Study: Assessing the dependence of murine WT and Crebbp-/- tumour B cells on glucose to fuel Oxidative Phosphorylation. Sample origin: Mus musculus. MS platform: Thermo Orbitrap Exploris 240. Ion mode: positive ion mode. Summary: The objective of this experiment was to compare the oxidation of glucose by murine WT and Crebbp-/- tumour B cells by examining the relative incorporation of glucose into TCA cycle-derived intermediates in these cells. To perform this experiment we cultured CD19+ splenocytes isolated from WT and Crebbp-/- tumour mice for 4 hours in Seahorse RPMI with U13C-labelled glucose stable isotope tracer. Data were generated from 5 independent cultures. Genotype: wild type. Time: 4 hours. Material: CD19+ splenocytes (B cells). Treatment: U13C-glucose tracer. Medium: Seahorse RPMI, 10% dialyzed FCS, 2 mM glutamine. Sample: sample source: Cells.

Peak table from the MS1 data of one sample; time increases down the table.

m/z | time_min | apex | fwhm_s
424.363 | 19.21 | 1.3e5 | 19
570.458 | 19.21 | 1.2e5 | 20
366.211 | 19.21 | 1.2e5 | 20
128.082 | 19.21 | 1.1e5 | 30
283.227 | 19.21 | 1.0e5 | 20
468.390 | 19.21 | 9.2e4 | 19
234.185 | 19.21 | 8.8e4 | 15
229.180 | 19.21 | 8.1e4 | 20
283.165 | 19.21 | 7.5e4 | 21
210.112 | 19.21 | 7.5e4 | 33
512.416 | 19.21 | 7.2e4 | 12
285.243 | 19.21 | 6.2e4 | 20
301.180 | 19.21 | 6.0e4 | 13
616.288 | 19.21 | 6.0e4 | 13
389.112 | 19.21 | 6.0e4 | 18
317.186 | 19.21 | 5.7e4 | 21
339.264 | 19.21 | 5.6e4 | 15
644.495 | 19.21 | 5.0e4 | 12
301.216 | 19.21 | 4.8e4 | 15
450.011 | 19.21 | 4.0e4 | 11
336.326 | 19.23 | 3.5e5 | 18
279.159 | 19.23 | 3.2e5 | 18
394.353 | 19.23 | 2.6e5 | 10
331.002 | 19.23 | 2.6e5 | 17
438.379 | 19.23 | 2.2e5 | 19
256.227 | 19.23 | 2.1e5 | 17
211.169 | 19.23 | 1.9e5 | 21
241.216 | 19.23 | 1.9e5 | 21
316.188 | 19.23 | 1.8e5 | 18
482.405 | 19.23 | 1.7e5 | 19
328.202 | 19.23 | 1.5e5 | 13
352.321 | 19.23 | 1.5e5 | 16
421.174 | 19.23 | 1.5e5 | 21
199.169 | 19.23 | 1.5e5 | 18
331.202 | 19.23 | 1.4e5 | 20
261.160 | 19.23 | 1.3e5 | 21
313.191 | 19.23 | 1.3e5 | 19
526.432 | 19.23 | 1.3e5 | 12
380.337 | 19.23 | 1.2e5 | 9
256.059 | 19.23 | 1.1e5 | 32
243.149 | 19.23 | 1.1e5 | 18
354.337 | 19.23 | 1.1e5 | 20
428.276 | 19.23 | 9.9e4 | 17
175.148 | 19.23 | 9.9e4 | 9
614.484 | 19.23 | 9.7e4 | 17
540.447 | 19.23 | 9.7e4 | 18
423.249 | 19.23 | 9.3e4 | 18
336.311 | 19.23 | 9.0e4 | 9
223.169 | 19.23 | 8.4e4 | 15
286.238 | 19.23 | 8.3e4 | 18
306.300 | 19.23 | 7.9e4 | 18
253.216 | 19.23 | 7.9e4 | 21
388.212 | 19.23 | 7.4e4 | 21
339.326 | 19.23 | 7.4e4 | 10
279.232 | 19.23 | 7.2e4 | 17
286.274 | 19.23 | 7.1e4 | 18
482.363 | 19.23 | 6.7e4 | 16
308.197 | 19.23 | 6.6e4 | 14
258.206 | 19.23 | 6.4e4 | 19
556.442 | 19.23 | 6.3e4 | 10
325.310 | 19.23 | 6.0e4 | 16
376.319 | 19.23 | 5.4e4 | 18
338.267 | 19.23 | 5.3e4 | 14
195.123 | 19.23 | 5.2e4 | 22
268.227 | 19.23 | 5.1e4 | 10
212.164 | 19.23 | 4.9e4 | 21
177.055 | 19.23 | 4.8e4 | 19
257.211 | 19.23 | 4.8e4 | 20
333.300 | 19.23 | 4.8e4 | 18
658.510 | 19.23 | 4.8e4 | 17
227.128 | 19.23 | 4.8e4 | 13
461.130 | 19.23 | 4.6e4 | 23
227.103 | 19.23 | 4.6e4 | 25
402.250 | 19.23 | 4.5e4 | 11
344.157 | 19.23 | 4.4e4 | 14
309.279 | 19.23 | 4.2e4 | 15
235.181 | 19.23 | 4.1e4 | 12
172.133 | 19.24 | 3.2e5 | 20
316.285 | 19.24 | 2.7e5 | 19
269.248 | 19.24 | 2.3e5 | 17
220.170 | 19.24 | 2.2e5 | 18
297.160 | 19.24 | 2.1e5 | 20
220.133 | 19.24 | 2.1e5 | 18
350.327 | 19.24 | 2.1e5 | 19
680.481 | 19.24 | 1.9e5 | 13
372.347 | 19.24 | 1.8e5 | 16
255.232 | 19.24 | 1.8e5 | 18
315.123 | 19.24 | 1.7e5 | 18
227.200 | 19.24 | 1.6e5 | 19
298.274 | 19.24 | 1.5e5 | 16
278.212 | 19.24 | 1.5e5 | 18
200.165 | 19.24 | 1.3e5 | 19
149.060 | 19.24 | 1.2e5 | 18
311.294 | 19.24 | 1.2e5 | 8
314.269 | 19.24 | 1.1e5 | 16
364.342 | 19.24 | 1.1e5 | 13
342.218 | 19.24 | 1.0e5 | 13
288.253 | 19.24 | 9.4e4 | 18
296.052 | 19.24 | 9.4e4 | 22
299.258 | 19.24 | 9.2e4 | 18
